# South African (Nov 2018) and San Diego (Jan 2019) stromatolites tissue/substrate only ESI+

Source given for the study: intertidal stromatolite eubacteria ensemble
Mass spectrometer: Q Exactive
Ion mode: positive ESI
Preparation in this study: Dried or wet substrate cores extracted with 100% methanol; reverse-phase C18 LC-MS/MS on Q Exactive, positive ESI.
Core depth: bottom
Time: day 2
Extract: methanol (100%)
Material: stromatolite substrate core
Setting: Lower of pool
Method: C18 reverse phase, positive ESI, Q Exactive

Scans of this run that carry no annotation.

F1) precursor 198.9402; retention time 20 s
strong (>30%): 84.960
medium (5-30%): 102.970 125.986 143.997 181.096 182.118

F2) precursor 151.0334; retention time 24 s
strong (>30%): 87.044 100.024 128.019 133.032
medium (5-30%): 82.014 86.993 105.003 105.037 110.009 118.035 146.030

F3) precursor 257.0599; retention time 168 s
strong (>30%): 140.068 211.028 229.038
medium (5-30%): 151.007 169.017 187.028 193.016 234.043
weak (<5%): 152.015 240.102 252.055

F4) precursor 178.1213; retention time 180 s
strong (>30%): 119.049 178.122
medium (5-30%): 91.054

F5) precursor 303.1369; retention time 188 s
strong (>30%): 257.128 285.123
medium (5-30%): 121.101 189.163 228.088 229.132 243.113
weak (<5%): 81.070 95.085 119.085 135.116 215.081 249.185

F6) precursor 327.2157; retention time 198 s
strong (>30%): 291.195 327.214
medium (5-30%): 79.054 81.070 93.070 95.085 97.101 107.049 107.086 109.065 121.065 121.102 123.080 125.096 131.085 149.096 163.112 217.160 219.139 237.148 273.185 309.208

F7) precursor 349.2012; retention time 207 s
strong (>30%): 349.198
medium (5-30%): 257.129 285.124 317.150
weak (<5%): 177.184 243.111 331.188

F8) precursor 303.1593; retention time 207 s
strong (>30%): 257.128 303.159
medium (5-30%): 95.085 173.101 229.134 249.187 285.147 285.225
weak (<5%): 91.055

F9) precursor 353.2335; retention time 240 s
strong (>30%): 312.063 353.233
medium (5-30%): 317.178 335.189
weak (<5%): 90.977 189.919 212.102 273.948 308.991 312.122

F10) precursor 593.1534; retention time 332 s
strong (>30%): 546.157
medium (5-30%): 529.153 545.150 547.165
weak (<5%): 517.156

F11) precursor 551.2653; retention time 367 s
strong (>30%): 551.265
medium (5-30%): 236.165 423.254 451.241 495.277 523.270 533.276
weak (<5%): 153.034 195.137 224.879 249.742 294.910 313.217 335.232 336.776 400.375 508.250 543.543

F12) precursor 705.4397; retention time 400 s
strong (>30%): 311.133 562.383 661.452
medium (5-30%): 212.065
weak (<5%): 353.179 484.156

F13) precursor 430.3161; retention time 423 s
strong (>30%): 153.055
medium (5-30%): 158.964 171.065 227.128 283.191
weak (<5%): 90.977 307.264

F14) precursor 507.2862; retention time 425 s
strong (>30%): 197.081 507.293
medium (5-30%): 97.028 133.064 151.076 177.139 179.070 223.144 239.091 269.149 335.147 335.269 395.167 447.273 465.332
weak (<5%): 91.057 205.133 221.904 250.028 253.142 395.288 442.061

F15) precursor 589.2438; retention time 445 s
strong (>30%): 589.245
medium (5-30%): 485.234 529.225
weak (<5%): 112.082 172.901 175.989 263.073 282.261 472.229 530.231 531.460

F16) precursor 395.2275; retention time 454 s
strong (>30%): 395.229
medium (5-30%): 124.937 174.989 189.006 255.073 283.105 331.177
weak (<5%): 85.909 91.870 145.191 158.995 170.995 173.010 313.168 349.192

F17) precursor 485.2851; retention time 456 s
strong (>30%): 485.285
medium (5-30%): 243.024 261.034 373.160
weak (<5%): 272.207 355.149

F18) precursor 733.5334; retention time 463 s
strong (>30%): 733.531
medium (5-30%): 184.074 186.881 274.297 378.260 432.735 570.390 581.531 660.510
weak (<5%): 152.071 174.030

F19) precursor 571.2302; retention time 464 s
strong (>30%): 571.233
medium (5-30%): 489.321 498.200 527.243 553.221
weak (<5%): 98.925 104.992 509.233

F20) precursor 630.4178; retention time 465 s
strong (>30%): 251.091 269.102
medium (5-30%): 177.091 187.075 189.091 205.085 215.069 223.095 233.081
weak (<5%): 159.081 161.097 381.228

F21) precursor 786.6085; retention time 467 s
strong (>30%): 184.073
medium (5-30%): 86.097 125.000 699.554 786.618

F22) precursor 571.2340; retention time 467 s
strong (>30%): 489.318 571.231
medium (5-30%): 104.992 377.195 454.544 498.204 509.236 527.237 553.222
weak (<5%): 171.065 174.176 174.215 343.233 346.791

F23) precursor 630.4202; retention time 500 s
strong (>30%): 205.086 251.091 325.165
medium (5-30%): 105.070 159.081 161.097 177.091 187.075 189.090 209.082 223.096 233.081 269.102 307.153 381.227 630.411
weak (<5%): 216.862 279.753 454.741 575.207

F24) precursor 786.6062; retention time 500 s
strong (>30%): 184.073
medium (5-30%): 86.097 125.000 311.294 699.549 786.615

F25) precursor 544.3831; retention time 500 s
strong (>30%): 225.076
medium (5-30%): 151.075 179.070 197.080 207.065 281.138 355.212

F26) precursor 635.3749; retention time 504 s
strong (>30%): 251.091 635.375
medium (5-30%): 117.050 187.075 189.090 205.086 209.080 223.096 233.081 269.103 430.206 463.225 494.492 575.353
weak (<5%): 95.909 177.090 522.252

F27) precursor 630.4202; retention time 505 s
strong (>30%): 251.091 269.102
medium (5-30%): 159.081 177.090 187.075 189.091 205.086 209.081 223.096 233.080 269.131 325.164 381.228
weak (<5%): 215.071 279.087

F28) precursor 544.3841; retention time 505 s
strong (>30%): 207.065 225.076
medium (5-30%): 133.065 151.075 161.060 179.070 189.054 197.081 263.127 281.138 355.211
weak (<5%): 183.065

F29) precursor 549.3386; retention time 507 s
strong (>30%): 549.339
medium (5-30%): 161.060 179.070 207.065 225.076 377.193 489.320
weak (<5%): 133.065 183.065 189.055 197.080 233.128 263.126 265.068 321.130 433.255 437.214 437.338

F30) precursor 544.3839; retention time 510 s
strong (>30%): 207.065 225.076
medium (5-30%): 133.065 161.060 179.070 183.065 189.054 263.128 281.138
weak (<5%): 197.081 355.210
